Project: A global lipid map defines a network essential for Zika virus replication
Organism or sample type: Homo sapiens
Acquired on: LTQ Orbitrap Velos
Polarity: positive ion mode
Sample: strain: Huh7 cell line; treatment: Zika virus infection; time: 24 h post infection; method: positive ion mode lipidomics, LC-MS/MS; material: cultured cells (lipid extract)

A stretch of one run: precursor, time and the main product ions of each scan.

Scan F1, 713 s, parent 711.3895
> 402.1899 | 1.4
> 505.2230 | 1.2
> 539.7527 | 2.5
> 583.3240 | 1.1
> 610.2514 | 1.1
> 625.9880 | 5.1
> 626.9178 | 5.8
> 629.2701 | 4.1
> 653.2979 | 100.0
> 654.5057 | 1.1
> 679.4268 | 1.2
> 680.2616 | 1.4
> 692.7767 | 1.2
> 693.5040 | 3.2

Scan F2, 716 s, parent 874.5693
> 689.7828 | 27.7
> 789.3028 | 100.0
> 790.2072 | 45.5
> 792.2002 | 35.0
> 793.1132 | 69.6
> 812.6422 | 22.7
> 815.5139 | 39.5
> 816.3024 | 36.0
> 817.5198 | 23.4
> 844.3979 | 30.4
> 847.9818 | 22.7
> 855.8946 | 21.5
> 857.0061 | 42.9
> 857.7376 | 54.0

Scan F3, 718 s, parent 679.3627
> 450.2296 | 13.1
> 524.8803 | 12.9
> 543.4189 | 14.9
> 593.0323 | 14.8
> 594.0917 | 17.8
> 594.9272 | 14.5
> 596.8066 | 25.2
> 619.0829 | 12.0
> 621.8748 | 14.2
> 635.0241 | 18.7
> 643.4646 | 18.0
> 660.8210 | 13.2
> 661.5385 | 45.7
> 662.5034 | 100.0

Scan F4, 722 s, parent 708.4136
> 92.9788 | 5.6
> 193.0720 | 5.6
> 279.1240 | 8.3
> 335.1723 | 15.1
> 430.9579 | 5.7
> 509.1896 | 14.8
> 551.5005 | 6.9
> 621.3101 | 100.0

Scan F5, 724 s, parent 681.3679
> 271.2380 | 2.0
> 449.4981 | 4.9
> 458.4614 | 1.6
> 484.3047 | 2.1
> 521.6211 | 1.9
> 579.3308 | 4.2
> 596.8866 | 2.0
> 621.4421 | 41.8
> 622.3367 | 100.0
> 639.4224 | 17.2

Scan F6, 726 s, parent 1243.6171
> 433.2045 | 1.5
> 454.1557 | 1.1
> 509.2828 | 3.0
> 565.3609 | 1.2
> 566.3539 | 1.9
> 621.3418 | 62.3
> 622.3400 | 100.0
> 623.3359 | 63.2
> 1200.5438 | 1.1

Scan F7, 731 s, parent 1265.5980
> 323.8771 | 2.6
> 410.4118 | 2.6
> 453.0840 | 4.6
> 493.4483 | 2.8
> 565.2654 | 3.2
> 604.1362 | 2.7
> 641.8069 | 2.8
> 643.2919 | 62.1
> 644.2957 | 100.0
> 645.2987 | 54.9
> 661.5396 | 2.5
> 673.5799 | 3.0
> 1008.8515 | 2.7
> 1032.3175 | 3.0

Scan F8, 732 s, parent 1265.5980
> 643.3099 | 60.2
> 644.3298 | 100.0
> 645.3173 | 60.6

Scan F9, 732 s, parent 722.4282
> 184.1548 | 12.7
> 469.5080 | 16.1
> 620.2052 | 55.8
> 621.3589 | 100.0
> 623.5297 | 12.3
> 662.5593 | 16.0
> 663.3974 | 33.2
> 665.0960 | 11.6
> 666.3367 | 12.0
> 679.2818 | 17.4
> 681.2736 | 19.2
> 704.2455 | 25.5
> 705.4916 | 32.1
> 720.7229 | 20.5

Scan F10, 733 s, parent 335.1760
> 193.0470 | 6.3
> 205.0663 | 4.5
> 213.2043 | 11.5
> 215.1948 | 11.6
> 223.0193 | 23.4
> 243.1883 | 53.9
> 249.0949 | 4.7
> 253.2668 | 2.7
> 269.2368 | 2.6
> 271.2546 | 22.4
> 277.1469 | 15.1
> 279.1108 | 100.0
> 281.1509 | 8.4
> 305.2058 | 4.8

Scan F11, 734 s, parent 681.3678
> 264.9475 | 7.0
> 357.3437 | 16.0
> 374.9906 | 6.0
> 596.0746 | 5.2
> 599.1930 | 8.8
> 600.1633 | 6.2
> 610.1440 | 12.8
> 618.4288 | 5.1
> 621.2697 | 41.1
> 622.4877 | 100.0
> 623.0953 | 4.0
> 637.3056 | 14.3
> 664.5190 | 8.8
> 673.1929 | 11.9

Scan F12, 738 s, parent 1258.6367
> 761.4627 | 32.3
> 771.2515 | 28.2
> 864.7308 | 29.2
> 908.5381 | 27.9
> 1144.8640 | 46.6
> 1168.7690 | 26.7
> 1173.4563 | 92.9
> 1174.5540 | 34.4
> 1176.4711 | 100.0
> 1185.6381 | 32.8
> 1196.3898 | 29.4
> 1198.8032 | 51.6
> 1200.7184 | 61.1
> 1206.2393 | 59.5

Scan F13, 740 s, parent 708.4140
> 417.8597 | 8.4
> 437.5248 | 8.2
> 539.1353 | 9.4
> 621.3494 | 100.0
> 623.0858 | 36.2
> 624.0598 | 11.6
> 626.3135 | 12.1
> 627.1010 | 21.0
> 648.3805 | 13.6
> 649.4717 | 16.8
> 650.3957 | 8.3
> 665.1553 | 7.9
> 690.7480 | 8.5
> 691.5381 | 13.7

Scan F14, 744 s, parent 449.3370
> 128.8693 | 33.0
> 141.1382 | 20.4
> 290.2380 | 23.4
> 291.2220 | 42.9
> 363.9623 | 26.3
> 365.0154 | 36.7
> 386.8521 | 27.0
> 389.1693 | 37.0
> 392.2415 | 19.9
> 407.1689 | 18.4
> 413.2873 | 31.1
> 430.7945 | 17.7
> 431.4662 | 100.0
> 432.2489 | 34.5

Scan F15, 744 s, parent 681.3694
> 116.9644 | 6.1
> 128.9536 | 11.3
> 250.2534 | 12.7
> 253.1025 | 5.1
> 262.2529 | 100.0
> 263.2562 | 34.3
> 280.2640 | 15.9
> 301.8900 | 5.2
> 475.8741 | 6.0
> 492.9720 | 6.5
> 582.5107 | 5.8
> 663.9332 | 4.9

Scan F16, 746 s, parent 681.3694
> 262.1931 | 100.0
> 263.2290 | 19.6
> 385.1936 | 16.6
> 500.4968 | 86.4
> 501.5618 | 66.0
> 518.4836 | 36.3
> 519.5386 | 55.0
> 538.2582 | 15.3
> 599.1595 | 22.3
> 600.2784 | 14.3
> 621.2772 | 35.9
> 622.2408 | 16.6
> 623.2897 | 28.1
> 673.0611 | 20.6

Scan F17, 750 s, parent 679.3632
> 493.5538 | 9.4
> 543.3533 | 12.3
> 561.4392 | 16.7
> 593.9993 | 11.3
> 596.4523 | 9.5
> 597.2281 | 35.3
> 616.5610 | 12.0
> 619.3275 | 21.1
> 621.3519 | 83.6
> 625.7739 | 10.5
> 635.3649 | 23.7
> 659.8530 | 19.9
> 661.6999 | 22.2
> 662.6641 | 100.0

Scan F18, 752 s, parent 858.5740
> 479.2800 | 26.5
> 480.2644 | 19.2
> 503.1324 | 17.1
> 504.2321 | 30.2
> 720.5554 | 100.0
> 735.4745 | 9.7
> 771.4875 | 21.5
> 772.9405 | 15.0
> 774.0563 | 26.0
> 798.5602 | 26.3
> 800.3801 | 9.5
> 815.1750 | 11.1
> 840.2217 | 11.5
> 840.9715 | 7.5

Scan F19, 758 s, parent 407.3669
> 159.0586 | 36.1
> 177.0773 | 36.7
> 187.1010 | 47.5
> 201.0912 | 40.8
> 213.0956 | 40.5
> 215.1377 | 39.6
> 217.1512 | 41.7
> 227.1451 | 100.0
> 229.1237 | 50.0
> 231.1463 | 31.7
> 257.1752 | 54.3
> 269.1646 | 54.4
> 283.1600 | 66.2
> 297.1803 | 39.0

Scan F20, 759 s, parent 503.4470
> 281.0390 | 12.3
> 299.0184 | 14.5
> 385.1666 | 10.0
> 417.8706 | 25.5
> 418.9965 | 26.7
> 421.0977 | 52.9
> 441.2713 | 20.6
> 443.0587 | 13.6
> 445.1612 | 48.6
> 459.0528 | 17.5
> 483.9630 | 13.9
> 485.3889 | 32.5
> 486.4326 | 100.0
> 494.5189 | 32.3

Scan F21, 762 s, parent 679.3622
> 457.8011 | 7.7
> 463.3038 | 7.1
> 530.5865 | 7.6
> 577.7936 | 7.1
> 593.2892 | 6.7
> 594.2302 | 43.3
> 595.1632 | 9.6
> 597.0173 | 25.4
> 620.1143 | 13.1
> 621.2205 | 29.9
> 634.8981 | 7.4
> 635.8344 | 13.0
> 661.4807 | 69.1
> 662.4183 | 100.0

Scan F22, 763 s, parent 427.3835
> 192.2345 | 9.3
> 217.2052 | 8.2
> 218.2038 | 8.8
> 229.1440 | 7.5
> 230.1664 | 7.8
> 231.1782 | 7.5
> 232.1475 | 12.8
> 233.1729 | 6.8
> 258.1795 | 10.0
> 259.1769 | 7.3
> 286.2980 | 7.6
> 287.2803 | 6.9
> 408.3867 | 15.4
> 409.3519 | 100.0

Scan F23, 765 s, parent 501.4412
> 325.2284 | 57.3
> 358.2298 | 40.4
> 391.0387 | 58.3
> 398.8490 | 33.1
> 401.2615 | 28.5
> 413.3097 | 27.6
> 419.2582 | 34.9
> 441.9335 | 52.9
> 442.9699 | 28.2
> 443.9715 | 56.6
> 445.4348 | 46.3
> 456.7599 | 100.0
> 483.4651 | 51.5
> 484.4255 | 27.1

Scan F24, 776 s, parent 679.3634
> 184.0790 | 62.5
> 480.6850 | 6.5
> 536.3256 | 10.2
> 579.4080 | 7.5
> 594.1671 | 16.6
> 597.1339 | 29.0
> 619.2955 | 10.1
> 621.1270 | 13.5
> 635.2963 | 6.9
> 643.4197 | 7.9
> 660.7020 | 11.6
> 661.5443 | 44.2
> 662.5068 | 100.0
> 671.1049 | 6.4

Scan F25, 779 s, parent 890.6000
> 176.0522 | 23.8
> 176.9930 | 25.3
> 254.7184 | 24.8
> 319.0349 | 22.4
> 467.6658 | 24.4
> 487.2161 | 62.1
> 488.2206 | 21.5
> 505.2269 | 64.8
> 509.2013 | 100.0
> 510.2131 | 29.2
> 527.2137 | 64.7
> 572.0507 | 22.0
> 683.5427 | 24.5
> 727.9618 | 21.4

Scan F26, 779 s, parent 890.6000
> 487.2379 | 51.6
> 488.2933 | 31.9
> 505.1876 | 14.5
> 509.2938 | 100.0
> 510.2568 | 85.5
> 511.3699 | 8.6
> 718.7278 | 9.2
> 805.9016 | 11.1
> 808.5340 | 7.6
> 809.3900 | 8.7
> 816.5676 | 7.0
> 845.7142 | 7.7
> 870.4269 | 7.1
> 873.4943 | 9.7

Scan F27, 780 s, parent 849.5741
> 163.1121 | 2.4
> 179.1062 | 3.6
> 203.1430 | 1.5
> 219.1743 | 100.0
> 235.1683 | 1.5
> 252.0612 | 8.2
> 280.1288 | 1.1
> 294.1091 | 2.0
> 308.1240 | 50.8
> 336.1917 | 21.6
> 364.1863 | 23.9

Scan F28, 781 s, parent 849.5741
> 219.0855 | 34.8
> 308.1423 | 20.1
> 364.1042 | 73.4
> 470.1647 | 37.1
> 526.1006 | 29.9
> 576.2597 | 5.7
> 580.0595 | 9.5
> 581.5344 | 37.0
> 582.2691 | 100.0
> 688.3018 | 11.6
> 744.4146 | 20.8
> 799.1872 | 5.6
> 800.3523 | 23.9
> 832.4832 | 6.6

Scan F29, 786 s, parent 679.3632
> 184.0818 | 39.6
> 185.1143 | 15.4
> 221.2708 | 14.5
> 573.1484 | 16.5
> 594.2070 | 22.3
> 597.0697 | 29.9
> 619.1279 | 24.4
> 621.1984 | 40.6
> 622.0428 | 11.4
> 637.0158 | 12.4
> 660.1895 | 13.5
> 661.5240 | 40.5
> 662.4968 | 100.0
> 670.6770 | 27.1

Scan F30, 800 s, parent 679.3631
> 184.0893 | 63.4
> 185.0910 | 5.7
> 547.6807 | 6.1
> 595.2194 | 25.3
> 597.2096 | 28.1
> 598.2504 | 12.2
> 619.3123 | 9.8
> 620.2502 | 8.9
> 621.2935 | 15.0
> 644.3047 | 12.8
> 652.5276 | 6.3
> 661.4787 | 21.8
> 662.5130 | 100.0
> 664.2377 | 5.8
